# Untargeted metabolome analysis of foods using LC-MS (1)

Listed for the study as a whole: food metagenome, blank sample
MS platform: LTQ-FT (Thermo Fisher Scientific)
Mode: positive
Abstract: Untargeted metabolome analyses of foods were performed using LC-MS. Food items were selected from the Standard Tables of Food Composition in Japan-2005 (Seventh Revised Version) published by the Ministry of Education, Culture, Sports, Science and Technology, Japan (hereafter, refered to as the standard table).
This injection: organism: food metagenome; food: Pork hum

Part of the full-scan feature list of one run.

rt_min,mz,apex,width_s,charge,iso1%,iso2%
34.55,265.155,3.6e5,11,1,16,-
34.73,623.351,5.4e5,14,3,97,-
35.04,616.102,2.2e6,12,1,4,-
35.04,615.851,1.5e6,12,2,99,-
35.04,493.083,1.3e6,12,-,-,-
35.04,493.284,7.9e5,14,-,-,-
35.04,493.484,4.2e5,12,-,-,-
35.04,820.800,4.1e5,12,3,140,-
35.07,492.883,9.0e5,14,1,6,-
35.07,616.604,6.4e5,14,-,-,-
35.22,568.913,2.2e5,12,-,-,-
35.30,554.706,4.7e5,12,-,-,-
35.30,678.366,3.2e5,10,3,104,-
35.30,554.505,2.6e5,12,1,19,-
35.30,554.906,2.6e5,14,-,-,-
35.30,693.130,2.1e5,12,-,-,-
35.45,694.086,2.2e5,10,-,-,-
35.45,693.944,2.1e5,9,-,-,-
35.59,559.814,4.1e6,12,1,3,1
35.59,559.564,3.3e6,12,2,80,-
35.59,745.750,1.3e6,12,3,109,-
35.62,560.317,8.9e5,13,-,-,-
35.62,448.054,2.1e5,12,-,-,-
35.79,295.165,2.2e5,12,1,14,-
35.84,638.786,7.9e5,22,2,48,-
35.92,474.914,2.1e5,10,3,66,-
36.05,263.139,4.0e5,19,1,13,-
36.19,596.341,5.0e5,13,1,28,-
36.24,552.814,1.1e6,12,-,-,-
36.24,552.563,7.4e5,12,2,79,-
36.24,736.416,2.6e5,12,3,137,-
36.24,553.316,2.2e5,12,-,-,-
36.27,739.727,1.3e6,10,3,113,-
36.36,862.674,3.1e5,10,1,10,-
36.44,772.388,6.3e5,10,2,51,-
36.44,728.183,3.6e5,14,-,-,-
36.44,265.155,3.2e5,12,1,15,-
36.47,772.138,4.4e5,10,2,143,-
36.47,728.181,3.5e5,14,1,12,-
36.47,728.384,3.4e5,12,-,-,-
36.47,728.584,2.6e5,15,-,-,-
36.50,607.155,2.4e5,15,-,-,-
36.64,553.717,2.5e6,14,1,1,-
36.64,553.918,1.9e6,14,-,-,-
36.64,554.118,8.6e5,14,-,-,-
36.67,553.517,1.4e6,14,1,9,-
36.67,691.894,1.3e6,14,1,6,-
36.67,691.644,8.4e5,12,2,111,-
36.67,692.396,4.4e5,12,-,-,-
36.67,554.319,3.6e5,14,-,-,-
36.67,461.599,2.8e5,12,-,-,-
36.87,245.186,2.1e5,16,1,16,-
36.90,618.827,2.8e5,12,3,86,-
36.93,742.591,3.2e5,11,-,-,-
36.93,618.994,3.1e5,12,-,-,-
36.96,742.391,3.2e5,12,1,9,-
37.02,698.107,2.2e5,11,-,-,-
37.05,501.037,2.1e5,11,2,58,-
37.08,501.287,2.3e5,11,-,-,-
37.26,772.635,2.3e5,11,2,63,-
37.26,714.103,2.3e5,11,-,-,-
37.35,639.019,2.1e5,14,3,104,-
37.46,530.944,4.0e5,10,3,99,-
37.46,502.945,2.1e5,10,3,69,-
37.54,742.374,3.7e5,12,2,50,-
37.57,742.122,2.7e5,10,2,118,-
37.62,541.619,2.7e6,10,3,87,-
37.62,811.925,5.5e5,10,2,82,-
37.71,628.606,1.2e6,14,1,4,-
37.71,628.356,8.7e5,14,2,98,-
37.71,502.886,5.9e5,14,1,8,-
37.71,695.329,4.5e5,14,2,61,-
37.71,863.176,3.0e5,9,-,-,-
37.74,503.086,8.7e5,12,-,-,-
37.74,503.287,6.0e5,12,-,-,-
37.74,629.108,3.5e5,14,-,-,-
37.74,503.488,2.9e5,12,-,-,-
37.91,686.363,2.7e5,12,-,-,-
37.94,693.716,1.7e6,11,3,114,-
37.94,520.540,2.7e5,12,2,71,-
37.94,549.292,2.5e5,12,-,-,-
37.94,979.205,2.3e5,12,2,74,-
37.94,520.790,2.2e5,11,-,-,-
38.03,770.644,2.6e5,9,2,51,-
38.06,827.453,3.3e5,17,1,42,10
38.09,915.436,2.2e5,14,2,65,-
38.17,594.985,7.8e5,12,3,96,-
38.32,728.869,2.1e5,14,2,83,-
38.41,707.137,2.5e5,11,2,67,-
38.47,653.364,3.3e5,10,-,-,-
38.47,653.113,3.0e5,10,2,93,-
38.55,891.111,2.3e5,10,3,124,-
38.61,457.266,8.0e5,16,1,17,-
38.61,689.180,3.3e5,12,-,-,-
38.64,826.615,4.5e5,12,1,15,-
38.64,827.016,4.1e5,12,-,-,-
38.64,827.217,2.6e5,10,-,-,-
38.67,789.399,9.7e5,12,-,-,-
38.67,657.667,7.6e5,12,3,65,-
38.67,789.600,6.1e5,12,-,-,-
38.67,788.799,5.3e5,12,1,47,-
38.67,826.815,4.6e5,12,1,6,-
38.67,689.013,2.8e5,10,3,76,-
38.67,658.167,2.6e5,12,3,83,-
38.67,768.253,2.5e5,14,-,-,-
38.67,986.249,2.3e5,12,-,-,-
38.70,789.198,1.4e6,12,1,4,-
38.70,788.998,1.3e6,12,1,11,-
38.70,657.833,6.0e5,12,-,-,-
38.70,657.499,2.6e5,10,-,-,-
38.79,794.801,2.6e5,10,-,-,-
38.81,795.001,2.2e5,12,-,-,-
38.87,523.288,3.3e5,12,3,70,-
38.90,597.648,4.9e6,10,3,95,-
38.90,895.973,5.2e5,10,2,99,-
39.06,654.094,2.3e5,14,2,51,-
39.06,708.430,2.3e5,24,1,32,-
39.06,653.842,2.2e5,10,2,85,-
39.12,617.588,2.6e5,10,-,-,-
39.12,543.971,2.3e5,10,3,78,-
39.15,596.582,2.0e6,10,1,3,-
39.15,597.084,4.4e5,12,-,-,-
39.18,596.332,1.5e6,10,2,74,-
39.18,794.774,3.0e5,12,3,131,-
39.27,599.829,8.6e5,12,1,4,-
39.27,599.578,6.2e5,10,2,87,-
39.27,600.331,2.8e5,10,-,-,-
39.49,681.860,3.2e5,11,-,-,-
39.49,681.610,2.7e5,11,2,98,-
39.49,417.213,2.7e5,23,1,24,-
39.61,895.419,3.4e5,16,2,84,-
39.70,859.900,2.1e5,14,2,61,-
39.73,611.377,3.0e5,16,1,31,-
39.73,606.817,2.2e5,10,2,50,-
39.79,763.740,2.3e5,16,3,79,-
39.84,540.340,2.2e5,33,1,27,-
39.90,511.771,2.5e5,11,2,61,-
39.90,512.022,2.2e5,11,-,-,-
39.93,630.673,4.5e5,11,3,105,-
39.96,760.777,3.1e5,9,-,-,-
39.96,760.577,2.1e5,10,1,17,-
40.08,810.897,2.0e6,12,2,59,-
40.08,810.647,1.2e6,11,2,139,-
40.08,632.582,3.9e5,11,-,-,-
40.08,632.331,2.5e5,11,2,102,-
40.22,876.645,4.0e5,10,-,-,-
40.25,876.043,1.3e6,10,1,6,-
40.25,876.243,1.2e6,10,-,-,-
40.25,875.843,1.1e6,10,1,14,-
40.25,730.203,1.0e6,10,-,-,-
40.25,730.036,7.8e5,10,3,103,-
40.25,876.444,7.3e5,10,-,-,-
40.25,730.537,6.1e5,10,-,-,-
40.25,875.643,3.9e5,10,-,-,-
40.25,729.869,2.8e5,10,1,45,-
40.43,732.363,7.9e5,11,2,135,-
40.46,732.613,1.3e6,11,2,46,-
40.46,910.065,3.0e5,12,-,-,-
40.46,910.265,2.8e5,11,-,-,-
40.46,758.387,2.5e5,9,3,134,-
40.46,1089.518,2.3e5,12,2,121,-
40.46,1038.995,2.2e5,14,2,99,-
40.48,758.554,3.3e5,10,-,-,-
40.48,909.864,2.5e5,12,1,27,-
40.77,279.170,3.9e5,10,1,16,-
40.80,809.442,2.1e5,11,2,91,-
40.83,798.774,3.9e5,11,3,136,-
40.92,951.872,2.4e5,11,-,-,-
40.98,954.434,8.1e5,11,2,85,-
40.98,735.408,2.5e5,11,-,-,-
41.01,730.347,5.5e5,11,2,53,-
41.04,705.021,2.2e5,14,3,103,-
41.10,681.635,3.8e5,12,-,-,-
41.10,995.478,3.0e5,14,2,98,-
41.13,681.385,2.4e5,12,2,109,-
41.16,635.352,1.0e6,16,1,21,-
41.16,744.035,4.8e5,11,3,124,-
41.16,689.097,3.2e5,13,1,12,-
41.16,688.847,2.4e5,11,2,133,-
41.18,635.552,2.2e6,14,1,5,-
41.18,635.953,1.2e6,14,-,-,-
41.18,794.189,7.7e5,14,2,51,-
41.18,794.440,6.3e5,14,-,-,-
41.18,636.154,6.2e5,14,-,-,-
41.18,793.939,3.4e5,16,1,62,-
41.18,536.466,2.7e5,14,2,82,-
41.21,635.753,1.8e6,16,-,-,-
41.21,536.800,4.3e5,14,-,-,-
41.21,536.633,4.2e5,16,3,53,-
41.25,672.670,2.4e5,8,3,67,-
41.37,1022.494,6.3e5,13,3,167,-
41.37,601.318,2.6e5,9,3,91,-
41.51,417.118,8.6e5,15,1,19,-
41.51,613.756,2.7e5,13,-,-,-
41.54,613.555,3.0e5,15,-,-,-
41.59,631.962,3.1e5,15,-,-,-
41.59,632.162,2.5e5,15,-,-,-
41.59,632.362,2.2e5,14,-,-,-
41.74,639.332,2.2e5,13,3,86,-
41.77,677.346,6.8e5,12,3,115,-
41.83,938.478,2.9e5,19,1,8,-
41.94,747.918,1.1e6,10,2,67,-
42.09,790.079,3.4e5,13,3,136,-
42.09,447.129,2.2e5,13,1,19,-
42.31,898.306,2.1e5,18,-,-,-
42.34,632.858,2.5e5,15,2,59,-
42.37,657.007,2.1e5,13,3,94,-
42.40,897.971,3.5e5,15,1,10,-
42.56,924.968,3.3e5,10,2,98,-
42.56,609.934,2.6e5,13,-,-,-
42.59,1098.526,4.9e5,11,3,173,-
42.68,763.679,4.4e5,11,2,52,-
42.68,763.930,4.3e5,11,-,-,-
42.71,763.428,2.5e5,13,1,56,-
42.80,709.906,4.8e5,11,2,44,-
42.80,626.308,2.2e5,11,2,54,-
42.83,710.157,3.7e5,12,-,-,-
42.83,709.655,2.4e5,11,1,32,-
42.89,677.674,5.2e5,13,3,108,-
42.92,952.832,2.9e5,15,3,98,-
42.92,763.215,2.1e5,11,-,-,-
43.34,825.409,1.1e6,11,3,110,-
43.48,849.089,4.4e5,16,3,162,-
43.51,754.044,2.3e5,14,3,108,-
43.60,727.900,1.4e6,12,1,8,-
43.60,728.150,1.1e6,14,1,5,-
43.60,1028.000,9.6e5,12,2,120,-
43.60,727.649,7.5e5,14,1,40,-
43.60,728.402,6.1e5,14,-,-,-
43.60,685.668,2.6e5,12,3,95,-
43.66,974.503,3.0e5,11,2,100,-
43.66,836.468,3.0e5,11,3,130,-
43.84,939.249,2.5e5,13,-,-,-
43.87,953.256,4.9e5,13,2,72,-
43.87,939.000,2.1e5,15,2,77,-
43.90,953.506,4.6e5,11,1,7,-
43.93,784.442,4.0e5,13,3,124,-
43.93,953.005,2.5e5,11,1,75,-
44.05,1136.222,3.8e5,11,3,143,-
44.14,803.776,1.3e6,14,3,151,-
44.17,827.455,2.3e6,12,3,155,-
44.20,820.803,2.6e5,9,-,-,-
44.23,760.763,4.8e5,14,3,161,-
44.23,820.602,3.3e5,12,-,-,-
44.35,1056.034,1.0e6,11,2,103,-
44.56,630.360,2.2e5,11,2,54,-
44.63,927.628,2.8e5,14,1,13,-
44.63,821.471,2.1e5,14,3,132,-
45.01,828.122,2.9e5,14,3,137,-
45.15,689.400,2.1e5,14,2,98,-
45.21,871.135,1.7e6,12,3,154,-
45.21,1079.053,2.9e5,11,-,-,-
45.27,1093.308,4.4e5,11,1,10,-
45.30,1093.057,3.5e5,12,2,91,-
45.30,946.961,2.2e5,11,2,78,-
45.30,1093.809,2.2e5,11,-,-,-
45.39,503.118,2.3e6,17,1,22,2
45.50,945.447,5.6e5,12,3,180,-
45.53,576.351,4.6e5,12,2,49,-
45.53,533.130,4.3e5,16,1,24,-
45.59,927.167,6.7e5,14,3,163,-
45.59,847.828,2.6e5,14,-,-,-
45.68,865.151,2.8e5,13,3,142,-
45.77,606.371,2.2e5,22,2,52,-
45.83,1269.615,9.2e5,13,1,66,26
45.83,975.519,4.1e5,13,1,49,14
45.83,1107.562,3.0e5,15,1,64,22
46.01,821.454,2.2e5,12,2,91,-
46.12,963.942,2.9e5,10,-,-,-
46.18,433.113,2.6e6,16,1,17,1
46.18,628.384,2.7e5,19,2,51,-
46.21,865.221,4.1e5,14,1,34,27
46.21,867.466,2.2e5,20,2,84,-
46.24,962.538,3.0e5,11,2,102,-
46.24,867.717,2.3e5,22,-,-,-
46.37,1027.059,3.2e5,13,2,116,-
46.37,1054.725,2.5e5,19,1,38,-
46.40,1198.248,5.2e5,13,3,238,-
46.40,1055.153,4.3e5,17,-,-,-
46.40,807.893,4.0e5,13,2,73,-
46.40,899.439,3.1e5,15,-,-,-
46.40,899.189,3.1e5,13,2,96,-
46.43,984.157,1.2e6,13,-,-,-
46.43,1054.867,5.6e5,15,-,-,-
46.43,1055.298,2.7e5,19,-,-,-
46.43,1253.622,2.3e5,13,1,72,22
46.43,1230.345,2.2e5,11,3,116,-
46.46,983.556,1.1e6,13,1,36,-
46.46,984.358,6.8e5,15,-,-,-
46.46,1055.010,5.3e5,15,-,-,-
46.46,983.356,3.7e5,15,-,-,-
46.46,650.397,3.0e5,20,2,61,-
46.46,1055.440,2.2e5,17,-,-,-
46.46,1229.444,2.1e5,13,2,83,-
46.49,983.756,1.8e6,13,1,9,-
46.49,983.957,1.7e6,13,1,5,-
46.58,940.739,4.6e5,13,-,-,-
46.58,941.140,2.6e5,15,-,-,-
46.61,1023.980,8.9e5,14,1,8,-
46.61,1023.779,8.9e5,14,1,19,-
46.61,1023.580,5.9e5,14,1,42,-
46.61,940.939,4.1e5,11,-,-,-
46.61,940.539,2.6e5,15,1,29,-
46.61,1094.599,2.4e5,18,-,-,-
46.64,1093.883,7.4e5,14,1,12,-
46.64,1094.313,7.2e5,14,-,-,-
46.64,1094.027,6.1e5,21,1,7,-
46.64,1094.455,4.7e5,19,-,-,-
46.64,1093.741,2.7e5,21,1,59,-
46.64,1023.380,2.1e5,14,-,-,-
46.67,1094.169,7.1e5,20,1,6,-
46.67,1024.180,6.6e5,16,-,-,-
46.67,1024.379,5.1e5,13,-,-,-
46.67,957.274,2.5e5,14,-,-,-
46.67,1275.864,2.2e5,16,3,167,-
46.70,1276.030,2.8e5,21,3,127,-
46.76,747.826,8.2e5,12,2,59,-
46.79,672.410,2.4e5,22,2,68,-
46.82,966.548,2.5e5,13,-,-,-
46.82,966.748,2.4e5,13,-,-,-
46.82,966.346,2.1e5,14,-,-,-
46.85,681.167,2.5e5,22,-,-,-
47.10,694.423,2.2e5,20,2,66,-
47.13,775.942,4.0e5,14,1,13,-
47.13,969.427,2.7e5,13,2,109,-
47.13,775.740,2.5e5,9,1,29,-
47.16,776.141,3.6e5,13,-,-,-
47.16,969.677,3.1e5,13,2,72,-
47.19,776.341,2.3e5,16,-,-,-
47.25,963.953,3.7e5,12,2,97,-
47.28,956.761,3.7e5,17,2,68,-
47.31,956.510,2.9e5,19,2,95,-
47.31,1230.336,2.7e5,14,-,-,-
47.31,1230.482,2.7e5,14,-,-,-
47.31,1230.626,2.5e5,14,-,-,-
47.33,745.942,2.9e5,16,2,96,-
47.33,891.504,2.8e5,12,2,91,-
47.33,1230.766,2.6e5,15,-,-,-
47.64,1085.607,2.5e5,17,-,-,-
47.64,1240.835,2.1e5,12,-,-,-
47.66,903.100,3.1e5,5,-,-,-
47.66,986.198,2.5e5,7,-,-,-
47.66,1132.691,2.2e5,27,-,-,-
47.66,868.585,2.1e5,13,-,-,-
47.69,1240.551,3.2e5,15,-,-,-
47.69,920.687,2.2e5,7,-,-,-
47.72,1085.479,3.2e5,15,-,-,-
47.72,1240.405,2.8e5,17,-,-,-
47.72,965.096,2.6e5,15,-,-,-
47.72,964.983,2.6e5,17,3,96,-
47.75,1289.857,6.8e5,21,-,-,-
47.75,903.302,3.9e5,17,-,-,-
47.75,1003.668,3.1e5,17,1,39,-
47.75,1240.693,2.6e5,15,-,-,-
47.75,1240.264,2.3e5,15,-,-,-
47.75,920.624,2.3e5,11,-,-,-
47.75,868.885,2.1e5,17,-,-,-
47.78,1128.374,1.7e6,17,-,-,-
47.78,1128.250,1.6e6,16,1,9,-
47.78,1289.714,1.1e6,19,-,-,-
47.78,1289.572,1.1e6,19,-,-,-
47.78,1128.125,1.1e6,17,2,104,-
47.78,1003.334,9.3e5,19,-,-,-
47.78,1128.750,9.0e5,17,-,-,-
47.78,1289.143,9.0e5,17,-,-,-
47.78,902.800,8.3e5,17,-,-,-
47.78,903.001,8.3e5,19,-,-,-
47.78,1129.001,4.7e5,19,-,-,-
47.78,1127.875,2.5e5,19,-,-,-
47.78,1035.548,2.4e5,19,-,-,-
47.78,964.821,2.1e5,121,-,-,-
47.81,1128.500,1.7e6,19,-,-,-
47.81,1003.112,1.3e6,17,-,-,-
47.81,1289.428,1.3e6,17,-,-,-
47.81,1289.286,1.1e6,19,1,14,-
47.81,1003.000,1.1e6,16,-,-,-
47.81,902.901,1.1e6,14,-,-,-
47.81,902.700,8.9e5,11,2,65,-
47.81,1003.446,7.4e5,16,-,-,-
47.81,903.101,7.1e5,16,-,-,-
47.81,1289.999,5.9e5,17,-,-,-
47.81,1289.001,4.4e5,19,-,-,-
47.81,902.600,3.9e5,21,1,34,46
47.81,1107.563,3.6e5,16,1,63,25
47.81,986.284,3.1e5,29,-,-,-
47.81,904.503,2.7e5,17,2,60,-
47.81,1256.984,2.5e5,14,-,-,-
47.81,868.786,2.4e5,19,-,-,-
47.81,981.931,2.4e5,17,-,-,-
47.81,868.684,2.3e5,17,-,-,-
47.81,820.908,2.2e5,17,-,-,-
47.81,1002.665,2.2e5,19,-,-,-
47.81,750.201,2.1e5,90,-,-,-
47.81,562.950,2.1e5,118,-,-,-
47.84,1002.889,7.5e5,17,3,130,-
47.84,1128.875,6.4e5,17,-,-,-
47.84,821.092,2.6e5,19,-,-,-
47.84,910.493,2.3e5,19,-,-,-
47.84,981.799,2.2e5,29,-,-,-
47.87,1128.000,5.5e5,19,-,-,-
